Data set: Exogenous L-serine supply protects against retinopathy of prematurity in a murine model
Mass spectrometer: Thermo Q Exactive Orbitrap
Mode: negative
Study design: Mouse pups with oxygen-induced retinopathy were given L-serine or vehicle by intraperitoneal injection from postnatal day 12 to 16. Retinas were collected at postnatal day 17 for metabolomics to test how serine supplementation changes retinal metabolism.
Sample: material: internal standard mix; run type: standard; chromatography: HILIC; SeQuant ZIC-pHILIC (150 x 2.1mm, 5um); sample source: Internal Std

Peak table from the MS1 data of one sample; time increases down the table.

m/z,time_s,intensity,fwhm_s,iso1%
91.7179,34,9.4e3,12,-
83.0378,35,1.6e4,9,-
221.1032,35,1.4e4,20,-
129.0319,35,1.3e4,11,-
296.1255,36,1.5e4,37,-
203.1038,36,1.0e4,11,-
199.0806,38,2.6e4,66,-
123.0379,38,2.4e4,11,-
245.0782,38,1.8e4,50,-
273.1096,38,1.8e4,42,-
291.1103,38,1.6e4,29,-
280.0942,38,1.5e4,11,-
256.1193,38,1.4e4,23,-
226.0916,38,1.4e4,13,-
271.1304,38,1.4e4,17,-
308.1253,38,1.2e4,12,-
682.9135,38,1.2e4,8,-
279.5979,38,1.2e4,9,-
94.9624,40,3.6e4,9,-
109.0186,40,2.1e4,34,-
78.3340,40,1.3e4,48,-
151.0248,40,1.3e4,12,-
131.0078,40,1.2e4,8,-
198.0407,40,1.0e4,22,-
187.1688,40,9.0e3,13,-
170.0710,41,2.9e4,34,-
83.0100,41,2.6e4,47,-
120.0315,41,1.5e4,13,-
293.1261,41,1.2e4,12,-
149.0818,43,3.7e4,33,-
148.0866,43,2.2e4,58,-
134.0085,43,1.3e4,33,-
192.0513,43,1.2e4,12,-
165.0655,43,1.2e4,22,-
213.0962,43,1.2e4,22,-
233.9835,44,1.5e4,46,-
283.3496,45,8.9e3,9,-
134.0539,47,4.0e4,168,-
336.8974,47,3.8e4,28,-
327.1792,47,3.7e4,8,-
84.4623,47,2.9e4,22,-
141.0656,47,2.6e4,136,-
88.4666,47,2.4e4,31,-
73.0282,47,2.2e4,13,-
221.7996,47,2.1e4,37,-
207.0109,47,2.1e4,33,-
78.3646,47,2.1e4,50,-
299.1479,47,1.9e4,34,-
115.5481,47,1.8e4,95,-
258.9201,47,1.8e4,44,-
826.3526,47,1.6e4,11,-
353.8654,47,1.6e4,65,-
224.0679,47,1.4e4,11,-
100.6553,47,1.4e4,39,-
155.0448,47,1.4e4,13,-
305.1258,47,1.3e4,20,-
471.1171,47,1.3e4,20,-
163.0499,47,1.3e4,13,-
232.0829,48,3.9e4,135,-
78.9657,48,3.7e4,100,-
513.1636,48,3.4e4,11,-
126.0660,48,2.8e4,7,-
150.9965,48,2.7e4,8,-
78.3653,48,2.1e4,38,-
233.9231,48,2.0e4,55,-
212.8336,48,1.9e4,16,-
178.9824,48,1.9e4,58,-
258.0987,48,1.8e4,38,-
109.0599,48,1.7e4,50,-
323.1677,48,1.6e4,21,-
83.0432,48,1.6e4,22,-
462.1906,48,1.4e4,36,-
629.0903,48,1.3e4,36,-
119.0391,48,1.3e4,88,-
176.9279,48,1.2e4,14,-
117.9273,48,1.2e4,26,-
279.5977,48,1.2e4,17,-
309.1520,48,1.1e4,9,-
86.1887,48,9.2e3,14,-
123.0299,49,3.7e4,62,-
294.1100,49,1.7e4,36,-
84.0272,51,4.2e4,183,-
100.6559,51,1.2e4,16,-
76.9566,51,1.2e4,38,-
255.1584,51,1.1e4,13,-
82.0479,52,1.1e4,14,-
137.0262,53,1.3e4,17,-
83.0104,55,1.7e4,11,-
94.9629,56,3.3e4,16,-
96.0191,56,2.1e4,102,-
83.0377,56,2.1e4,11,-
209.0568,56,1.6e4,14,-
226.0916,56,1.4e4,14,-
131.0080,56,1.0e4,27,-
311.2946,59,2.1e4,16,-
205.8659,59,1.9e4,79,-
85.0031,59,1.5e4,22,-
76.9810,59,1.3e4,25,-
279.1102,59,1.2e4,8,-
210.9125,59,1.0e4,12,-
